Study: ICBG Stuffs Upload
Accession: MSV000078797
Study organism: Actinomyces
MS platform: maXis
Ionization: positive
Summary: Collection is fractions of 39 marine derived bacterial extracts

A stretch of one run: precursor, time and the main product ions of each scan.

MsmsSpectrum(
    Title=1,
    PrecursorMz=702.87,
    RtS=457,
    mass=np.array([70.40, 158.97, 208.90, 226.95, 291.13, 308.16, 309.24, 445.65, 604.43, 617.52, 669.46, 699.48, 699.99, 702.55]),
    rel=np.array([30, 48, 26, 100, 25, 24, 26, 30, 22, 23, 28, 23, 23, 26])
)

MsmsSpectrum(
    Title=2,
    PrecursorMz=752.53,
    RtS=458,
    mass=np.array([64.54, 67.45, 123.04, 166.98, 334.86, 383.21, 576.49, 577.50, 578.50, 619.50, 671.84, 722.94, 745.07, 752.52]),
    rel=np.array([23, 25, 23, 29, 20, 22, 100, 57, 24, 21, 23, 21, 23, 94])
)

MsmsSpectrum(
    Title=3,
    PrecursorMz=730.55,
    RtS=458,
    mass=np.array([119.74, 175.24, 192.18, 217.09, 233.15, 244.23, 292.30, 310.31, 359.85, 518.48, 536.51, 537.51, 537.60, 538.15]),
    rel=np.array([28, 30, 28, 30, 28, 38, 72, 100, 28, 40, 71, 31, 28, 28])
)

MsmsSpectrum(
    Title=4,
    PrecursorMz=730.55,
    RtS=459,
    mass=np.array([143.34, 226.21, 244.23, 244.26, 245.24, 292.30, 310.31, 311.31, 328.31, 536.17, 536.50, 537.51, 537.70, 554.51]),
    rel=np.array([17, 21, 27, 16, 22, 25, 63, 22, 18, 16, 100, 27, 17, 34])
)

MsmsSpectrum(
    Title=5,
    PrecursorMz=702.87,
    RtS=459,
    mass=np.array([65.21, 158.96, 218.00, 226.95, 244.89, 279.16, 315.52, 362.29, 419.20, 546.86, 628.51, 699.97, 700.48, 700.66]),
    rel=np.array([45, 89, 34, 100, 39, 35, 37, 37, 34, 33, 37, 35, 69, 40])
)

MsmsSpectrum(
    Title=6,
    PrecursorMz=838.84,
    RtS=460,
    mass=np.array([158.96, 159.27, 226.95, 268.93, 351.93, 362.93, 404.92, 481.16, 518.39, 645.72, 705.34, 774.51, 775.51, 775.55]),
    rel=np.array([53, 25, 100, 27, 26, 48, 26, 25, 25, 27, 27, 76, 48, 25])
)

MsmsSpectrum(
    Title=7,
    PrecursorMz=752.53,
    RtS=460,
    mass=np.array([163.01, 175.48, 199.04, 236.70, 403.83, 576.49, 576.56, 577.50, 579.49, 586.75, 618.50, 637.48, 692.48, 752.53]),
    rel=np.array([7, 7, 7, 7, 7, 53, 8, 25, 7, 7, 10, 8, 7, 100])
)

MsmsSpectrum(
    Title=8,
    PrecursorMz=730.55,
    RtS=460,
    mass=np.array([97.10, 103.34, 130.20, 193.09, 244.22, 292.30, 293.30, 293.53, 310.31, 518.49, 536.50, 537.51, 554.52, 555.52]),
    rel=np.array([34, 19, 21, 22, 57, 78, 24, 24, 70, 27, 100, 95, 22, 26])
)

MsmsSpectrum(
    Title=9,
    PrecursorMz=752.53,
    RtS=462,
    mass=np.array([96.94, 157.01, 158.96, 216.03, 217.04, 220.92, 398.35, 420.11, 538.07, 576.50, 577.50, 578.50, 706.41, 752.53]),
    rel=np.array([7, 7, 16, 7, 7, 7, 8, 7, 7, 57, 30, 17, 7, 100])
)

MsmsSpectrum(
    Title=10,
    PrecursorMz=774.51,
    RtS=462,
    mass=np.array([65.44, 123.12, 131.01, 161.26, 205.10, 221.01, 226.96, 256.95, 389.34, 571.47, 587.32, 600.48, 714.49, 774.52]),
    rel=np.array([20, 17, 20, 18, 21, 22, 16, 17, 17, 17, 19, 30, 21, 100])
)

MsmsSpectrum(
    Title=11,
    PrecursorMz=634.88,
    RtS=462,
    mass=np.array([53.69, 54.44, 142.82, 151.14, 153.19, 158.96, 226.95, 279.09, 311.28, 339.81, 371.18, 542.16, 615.06, 631.49]),
    rel=np.array([49, 24, 32, 31, 24, 81, 100, 23, 25, 27, 23, 29, 28, 26])
)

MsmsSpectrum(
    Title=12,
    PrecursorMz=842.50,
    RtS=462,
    mass=np.array([140.59, 153.04, 158.97, 220.94, 228.96, 259.54, 293.15, 362.92, 447.31, 568.83, 774.51, 775.52, 776.51, 842.57]),
    rel=np.array([31, 27, 32, 40, 27, 25, 32, 28, 25, 37, 100, 75, 34, 30])
)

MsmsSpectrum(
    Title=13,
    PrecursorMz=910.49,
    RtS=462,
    mass=np.array([160.98, 226.95, 242.92, 259.18, 362.69, 362.93, 399.30, 599.76, 641.49, 723.33, 748.34, 774.53, 775.52, 793.51]),
    rel=np.array([37, 55, 37, 43, 37, 38, 42, 37, 35, 37, 34, 100, 68, 35])
)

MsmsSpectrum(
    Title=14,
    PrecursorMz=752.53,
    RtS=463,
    mass=np.array([108.95, 126.48, 158.96, 192.03, 218.17, 404.44, 409.80, 417.21, 559.50, 576.49, 576.59, 577.50, 578.52, 752.53]),
    rel=np.array([5, 5, 9, 6, 7, 6, 6, 5, 5, 45, 6, 19, 7, 100])
)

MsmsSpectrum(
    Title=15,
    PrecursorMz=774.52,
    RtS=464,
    mass=np.array([75.91, 118.97, 158.96, 159.01, 160.98, 226.95, 367.26, 437.19, 514.32, 532.23, 696.45, 756.49, 774.51, 774.62]),
    rel=np.array([27, 32, 67, 25, 26, 47, 26, 30, 28, 32, 31, 34, 100, 26])
)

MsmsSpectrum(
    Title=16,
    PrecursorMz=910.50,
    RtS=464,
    mass=np.array([105.12, 131.00, 158.97, 159.00, 226.95, 332.22, 378.32, 430.90, 491.28, 505.77, 644.48, 663.72, 774.51, 908.66]),
    rel=np.array([37, 27, 28, 36, 77, 30, 27, 30, 39, 29, 27, 29, 100, 28])
)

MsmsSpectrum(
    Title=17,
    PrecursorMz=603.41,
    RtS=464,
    mass=np.array([87.51, 135.01, 147.94, 163.14, 205.08, 226.96, 252.14, 270.98, 331.23, 421.28, 523.73, 582.45, 601.46, 603.42]),
    rel=np.array([60, 62, 56, 64, 58, 59, 55, 71, 63, 56, 59, 60, 58, 100])
)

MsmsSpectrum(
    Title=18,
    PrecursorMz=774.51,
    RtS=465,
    mass=np.array([68.82, 123.04, 158.96, 160.02, 202.99, 226.95, 243.12, 289.17, 443.28, 489.26, 757.53, 770.86, 771.55, 774.51]),
    rel=np.array([38, 31, 50, 29, 40, 50, 31, 35, 33, 35, 34, 30, 33, 100])
)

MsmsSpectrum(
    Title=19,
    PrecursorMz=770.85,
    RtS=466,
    mass=np.array([51.58, 117.09, 160.98, 193.12, 206.44, 226.95, 255.10, 319.15, 363.94, 430.91, 461.35, 618.50, 676.40, 756.51]),
    rel=np.array([22, 27, 19, 21, 21, 100, 19, 18, 25, 24, 23, 29, 19, 32])
)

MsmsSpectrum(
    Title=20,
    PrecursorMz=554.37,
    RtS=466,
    mass=np.array([140.14, 167.11, 226.87, 242.04, 283.26, 311.19, 319.26, 323.14, 520.81, 522.83, 524.34, 551.35, 551.42, 554.37]),
    rel=np.array([13, 13, 12, 13, 14, 16, 13, 12, 12, 17, 15, 15, 16, 100])
)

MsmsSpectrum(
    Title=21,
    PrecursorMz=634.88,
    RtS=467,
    mass=np.array([66.62, 135.69, 145.91, 158.96, 226.95, 227.97, 251.73, 255.24, 332.25, 336.95, 441.28, 472.79, 598.27, 598.90]),
    rel=np.array([18, 21, 17, 61, 100, 19, 19, 20, 18, 19, 18, 18, 22, 20])
)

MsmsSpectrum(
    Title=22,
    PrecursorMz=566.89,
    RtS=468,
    mass=np.array([52.57, 109.83, 158.96, 226.95, 265.02, 271.90, 279.14, 304.22, 322.87, 358.26, 430.85, 496.33, 503.38, 563.38]),
    rel=np.array([24, 28, 37, 100, 30, 28, 25, 32, 37, 31, 28, 28, 25, 25])
)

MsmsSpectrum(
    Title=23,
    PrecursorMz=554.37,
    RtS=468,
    mass=np.array([95.59, 157.15, 164.92, 184.10, 219.17, 334.81, 487.29, 488.34, 546.37, 547.27, 551.35, 551.61, 552.56, 554.37]),
    rel=np.array([20, 23, 21, 18, 20, 21, 21, 18, 19, 25, 18, 23, 19, 100])
)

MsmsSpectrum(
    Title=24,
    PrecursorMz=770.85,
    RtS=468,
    mass=np.array([129.82, 158.96, 160.97, 201.97, 226.95, 277.19, 377.19, 475.29, 554.99, 656.48, 714.60, 742.70, 756.50, 757.51]),
    rel=np.array([20, 17, 18, 20, 100, 17, 21, 19, 18, 18, 21, 18, 20, 19])
)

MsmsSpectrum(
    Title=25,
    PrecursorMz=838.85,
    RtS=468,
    mass=np.array([53.95, 80.99, 104.99, 111.48, 123.76, 158.96, 226.95, 227.95, 294.94, 302.22, 362.93, 377.21, 456.20, 774.51]),
    rel=np.array([18, 19, 21, 21, 19, 42, 100, 21, 24, 23, 50, 19, 21, 65])
)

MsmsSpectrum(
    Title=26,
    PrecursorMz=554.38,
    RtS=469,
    mass=np.array([117.09, 191.11, 213.11, 284.75, 287.11, 297.34, 308.89, 397.31, 470.86, 517.85, 551.62, 551.70, 552.78, 554.37]),
    rel=np.array([27, 22, 23, 23, 21, 28, 22, 21, 21, 22, 26, 21, 25, 100])
)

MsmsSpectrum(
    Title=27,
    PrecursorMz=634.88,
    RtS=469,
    mass=np.array([60.91, 158.97, 159.97, 221.65, 226.95, 319.17, 337.86, 355.84, 385.18, 397.29, 423.92, 519.27, 587.07, 632.42]),
    rel=np.array([30, 96, 49, 28, 100, 27, 26, 26, 24, 32, 28, 24, 28, 32])
)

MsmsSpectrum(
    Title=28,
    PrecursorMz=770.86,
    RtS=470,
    mass=np.array([45.79, 105.54, 120.98, 149.88, 158.96, 192.05, 226.95, 294.93, 314.23, 362.93, 371.16, 372.29, 405.37, 437.20]),
    rel=np.array([29, 26, 26, 31, 92, 25, 100, 31, 28, 29, 30, 26, 27, 28])
)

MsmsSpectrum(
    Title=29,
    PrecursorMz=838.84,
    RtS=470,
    mass=np.array([64.65, 90.99, 139.84, 158.97, 226.95, 268.81, 294.94, 302.68, 361.05, 362.92, 383.32, 385.34, 575.16, 838.46]),
    rel=np.array([13, 17, 15, 37, 100, 14, 25, 15, 13, 31, 13, 16, 13, 14])
)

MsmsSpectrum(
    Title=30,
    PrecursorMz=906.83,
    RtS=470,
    mass=np.array([84.61, 158.96, 226.95, 227.95, 257.18, 362.93, 362.96, 371.24, 387.29, 430.90, 433.22, 693.52, 720.54, 774.52]),
    rel=np.array([32, 35, 100, 45, 25, 85, 33, 28, 27, 47, 28, 38, 27, 68])
)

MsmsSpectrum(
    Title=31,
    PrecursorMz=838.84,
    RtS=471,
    mass=np.array([90.98, 136.05, 158.97, 226.95, 227.96, 294.94, 298.92, 303.11, 354.94, 362.93, 371.15, 430.90, 430.93, 650.78]),
    rel=np.array([24, 19, 41, 100, 35, 30, 23, 19, 19, 65, 20, 29, 34, 19])
)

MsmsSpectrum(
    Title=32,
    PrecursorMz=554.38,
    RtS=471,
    mass=np.array([54.99, 77.34, 139.07, 169.08, 207.09, 213.01, 232.93, 235.12, 275.22, 279.08, 329.80, 445.86, 529.38, 554.37]),
    rel=np.array([12, 12, 12, 12, 13, 13, 12, 16, 12, 12, 13, 13, 13, 100])
)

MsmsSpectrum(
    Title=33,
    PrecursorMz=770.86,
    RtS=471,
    mass=np.array([109.07, 158.97, 226.95, 226.99, 230.92, 366.06, 401.31, 430.90, 474.78, 526.43, 569.80, 637.57, 756.48, 768.84]),
    rel=np.array([19, 82, 100, 19, 17, 17, 31, 19, 18, 25, 22, 18, 24, 20])
)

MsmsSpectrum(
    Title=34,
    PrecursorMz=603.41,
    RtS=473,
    mass=np.array([119.08, 166.83, 226.96, 236.16, 305.16, 347.30, 392.81, 422.86, 459.29, 473.39, 595.33, 601.39, 603.41, 603.48]),
    rel=np.array([27, 26, 48, 32, 25, 24, 27, 26, 23, 26, 32, 47, 100, 34])
)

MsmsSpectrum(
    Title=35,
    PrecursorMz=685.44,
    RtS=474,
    mass=np.array([95.95, 129.07, 207.10, 226.95, 231.07, 296.92, 311.29, 355.07, 487.73, 531.35, 559.43, 661.95, 683.61, 685.44]),
    rel=np.array([28, 35, 30, 30, 30, 27, 35, 30, 27, 28, 28, 28, 31, 100])
)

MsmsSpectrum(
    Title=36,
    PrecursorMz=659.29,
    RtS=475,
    mass=np.array([162.94, 184.89, 223.14, 226.96, 283.28, 362.16, 391.18, 452.60, 459.40, 596.77, 646.23, 659.28, 659.43, 659.64]),
    rel=np.array([6, 7, 6, 8, 6, 6, 10, 7, 6, 6, 6, 100, 9, 6])
)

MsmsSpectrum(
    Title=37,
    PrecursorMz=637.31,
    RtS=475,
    mass=np.array([147.12, 158.97, 163.02, 226.96, 227.05, 283.25, 337.02, 393.08, 525.18, 526.18, 581.24, 582.24, 583.25, 637.30]),
    rel=np.array([30, 19, 16, 25, 27, 15, 87, 57, 79, 24, 100, 32, 20, 18])
)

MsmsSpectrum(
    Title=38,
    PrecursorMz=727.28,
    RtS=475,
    mass=np.array([117.09, 121.06, 158.96, 269.19, 297.01, 388.86, 391.17, 512.05, 659.29, 659.39, 660.29, 661.28, 662.29, 664.73]),
    rel=np.array([10, 10, 10, 9, 10, 10, 12, 9, 100, 11, 59, 13, 13, 9])
)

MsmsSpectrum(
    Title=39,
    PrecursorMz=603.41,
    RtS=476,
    mass=np.array([128.96, 141.39, 278.13, 294.93, 333.23, 376.85, 383.89, 420.87, 427.27, 520.87, 530.34, 601.36, 601.56, 603.42]),
    rel=np.array([34, 29, 30, 35, 32, 29, 33, 29, 29, 34, 39, 35, 39, 100])
)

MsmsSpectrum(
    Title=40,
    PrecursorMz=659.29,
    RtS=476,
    mass=np.array([119.69, 158.24, 249.09, 326.98, 341.20, 371.15, 391.17, 392.15, 551.33, 592.71, 609.74, 627.91, 639.32, 659.29]),
    rel=np.array([2, 2, 2, 3, 3, 3, 6, 4, 3, 2, 2, 3, 3, 100])
)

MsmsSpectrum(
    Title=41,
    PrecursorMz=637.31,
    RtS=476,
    mass=np.array([141.07, 147.12, 161.13, 175.01, 226.95, 239.05, 337.02, 393.09, 394.09, 469.12, 525.18, 526.18, 581.24, 582.25]),
    rel=np.array([11, 28, 10, 10, 22, 10, 60, 67, 20, 12, 44, 11, 100, 27])
)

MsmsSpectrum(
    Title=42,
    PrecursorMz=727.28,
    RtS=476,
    mass=np.array([82.18, 176.34, 226.94, 343.84, 446.90, 512.79, 536.49, 659.16, 659.29, 659.37, 660.29, 661.31, 677.39, 707.15]),
    rel=np.array([7, 6, 7, 6, 6, 7, 7, 8, 100, 10, 29, 13, 6, 8])
)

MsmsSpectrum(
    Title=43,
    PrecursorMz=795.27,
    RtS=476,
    mass=np.array([135.00, 226.97, 453.78, 482.83, 507.15, 658.18, 659.29, 660.29, 661.29, 722.69, 725.23, 727.28, 793.60, 795.65]),
    rel=np.array([20, 15, 16, 16, 16, 17, 100, 67, 19, 16, 17, 20, 19, 16])
)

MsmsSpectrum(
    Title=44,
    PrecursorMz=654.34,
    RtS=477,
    mass=np.array([115.08, 141.07, 243.95, 311.31, 337.02, 337.14, 393.09, 525.20, 581.25, 582.24, 584.23, 635.41, 637.30, 638.28]),
    rel=np.array([19, 22, 21, 21, 45, 24, 35, 21, 100, 29, 19, 19, 23, 28])
)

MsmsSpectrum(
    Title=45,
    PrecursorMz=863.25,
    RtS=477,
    mass=np.array([88.51, 117.14, 158.96, 226.11, 226.95, 252.87, 319.15, 320.86, 390.98, 454.40, 617.76, 658.67, 659.29, 660.30]),
    rel=np.array([29, 23, 100, 22, 49, 23, 23, 24, 28, 24, 30, 23, 58, 26])
)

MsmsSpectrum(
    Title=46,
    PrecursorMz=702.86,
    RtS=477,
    mass=np.array([148.35, 149.09, 158.96, 226.95, 226.99, 339.99, 342.89, 391.16, 657.42, 659.29, 659.36, 660.29, 661.29, 698.99]),
    rel=np.array([5, 4, 13, 26, 4, 5, 4, 4, 4, 100, 4, 49, 15, 4])
)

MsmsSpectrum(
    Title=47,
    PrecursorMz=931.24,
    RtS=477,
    mass=np.array([123.08, 158.97, 226.95, 293.18, 301.19, 306.43, 327.12, 439.17, 445.22, 611.10, 659.29, 660.29, 797.51, 903.18]),
    rel=np.array([25, 100, 55, 28, 24, 26, 34, 25, 26, 26, 37, 34, 25, 25])
)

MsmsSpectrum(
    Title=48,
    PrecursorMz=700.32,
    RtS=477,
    mass=np.array([147.12, 158.96, 220.37, 226.95, 466.82, 629.50, 659.29, 659.82, 660.30, 660.60, 661.29, 662.29, 677.31, 698.48]),
    rel=np.array([5, 19, 5, 22, 5, 5, 100, 7, 58, 5, 15, 5, 6, 8])
)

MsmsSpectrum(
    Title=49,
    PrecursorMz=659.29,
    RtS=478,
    mass=np.array([91.67, 172.12, 184.89, 298.93, 355.14, 371.87, 383.17, 439.20, 543.34, 559.33, 639.19, 644.94, 659.29, 659.39]),
    rel=np.array([24, 25, 44, 28, 23, 23, 24, 27, 23, 22, 23, 28, 100, 39])
)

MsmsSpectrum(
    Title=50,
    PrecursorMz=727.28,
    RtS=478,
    mass=np.array([287.09, 379.26, 390.87, 451.78, 473.24, 509.32, 659.29, 660.30, 662.30, 685.44, 703.47, 723.57, 724.48, 727.60]),
    rel=np.array([28, 28, 32, 30, 27, 35, 100, 51, 31, 49, 32, 28, 27, 33])
)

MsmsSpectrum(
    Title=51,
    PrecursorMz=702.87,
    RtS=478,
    mass=np.array([82.67, 148.09, 158.97, 160.96, 193.13, 226.95, 344.16, 364.89, 491.42, 659.29, 660.29, 661.29, 700.45, 700.51]),
    rel=np.array([20, 17, 34, 17, 19, 99, 25, 19, 17, 100, 30, 20, 20, 17])
)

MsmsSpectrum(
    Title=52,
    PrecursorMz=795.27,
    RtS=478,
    mass=np.array([226.95, 252.88, 330.93, 361.27, 395.24, 398.85, 419.25, 512.80, 609.32, 643.12, 659.29, 709.82, 759.50, 795.57]),
    rel=np.array([47, 55, 45, 49, 63, 47, 45, 60, 50, 61, 90, 46, 50, 100])
)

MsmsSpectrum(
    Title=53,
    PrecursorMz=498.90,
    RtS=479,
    mass=np.array([82.10, 90.98, 109.26, 144.93, 158.96, 161.02, 162.94, 184.88, 218.80, 227.95, 261.14, 270.32, 321.16, 496.31]),
    rel=np.array([23, 24, 32, 25, 100, 27, 28, 25, 39, 27, 30, 24, 24, 28])
)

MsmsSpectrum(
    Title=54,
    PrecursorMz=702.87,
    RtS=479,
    mass=np.array([158.92, 158.97, 193.08, 226.95, 266.81, 362.30, 418.87, 613.51, 623.39, 659.29, 660.30, 700.52, 700.57, 700.92]),
    rel=np.array([14, 69, 19, 100, 17, 15, 14, 14, 14, 21, 19, 14, 14, 16])
)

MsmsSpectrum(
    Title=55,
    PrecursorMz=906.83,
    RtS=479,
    mass=np.array([123.47, 137.06, 158.96, 159.96, 197.08, 226.95, 294.95, 327.10, 362.92, 430.92, 430.99, 431.33, 448.72, 570.37]),
    rel=np.array([16, 16, 32, 13, 12, 100, 30, 11, 27, 18, 15, 12, 12, 15])
)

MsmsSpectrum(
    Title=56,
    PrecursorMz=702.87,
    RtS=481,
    mass=np.array([104.33, 158.96, 191.12, 226.95, 299.17, 352.29, 371.16, 430.92, 442.01, 504.33, 651.38, 658.53, 699.46, 700.50]),
    rel=np.array([17, 100, 16, 63, 19, 17, 15, 16, 16, 15, 16, 15, 24, 18])
)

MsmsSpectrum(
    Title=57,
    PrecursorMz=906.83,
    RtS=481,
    mass=np.array([83.77, 123.97, 158.97, 176.40, 226.10, 226.95, 235.09, 253.01, 277.74, 294.94, 362.92, 430.91, 634.80, 904.16]),
    rel=np.array([15, 14, 26, 19, 16, 100, 15, 14, 14, 19, 25, 29, 17, 16])
)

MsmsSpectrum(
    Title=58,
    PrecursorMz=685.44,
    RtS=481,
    mass=np.array([140.96, 154.10, 179.13, 191.07, 221.12, 226.97, 275.17, 325.08, 372.21, 517.40, 627.56, 650.39, 685.43, 685.62]),
    rel=np.array([16, 20, 15, 18, 18, 19, 16, 15, 15, 15, 18, 15, 100, 26])
)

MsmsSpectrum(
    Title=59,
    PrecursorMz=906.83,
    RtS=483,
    mass=np.array([102.16, 120.40, 158.96, 162.91, 226.92, 226.95, 226.99, 288.20, 301.22, 343.22, 362.93, 430.91, 554.22, 866.97]),
    rel=np.array([13, 13, 29, 14, 15, 100, 16, 13, 14, 13, 25, 14, 13, 14])
)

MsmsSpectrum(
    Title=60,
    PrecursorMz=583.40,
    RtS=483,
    mass=np.array([52.78, 181.05, 223.11, 312.87, 365.41, 388.24, 393.21, 424.18, 472.33, 502.81, 561.40, 581.38, 583.35, 583.39]),
    rel=np.array([22, 27, 26, 20, 19, 19, 22, 19, 22, 22, 21, 20, 21, 100])
)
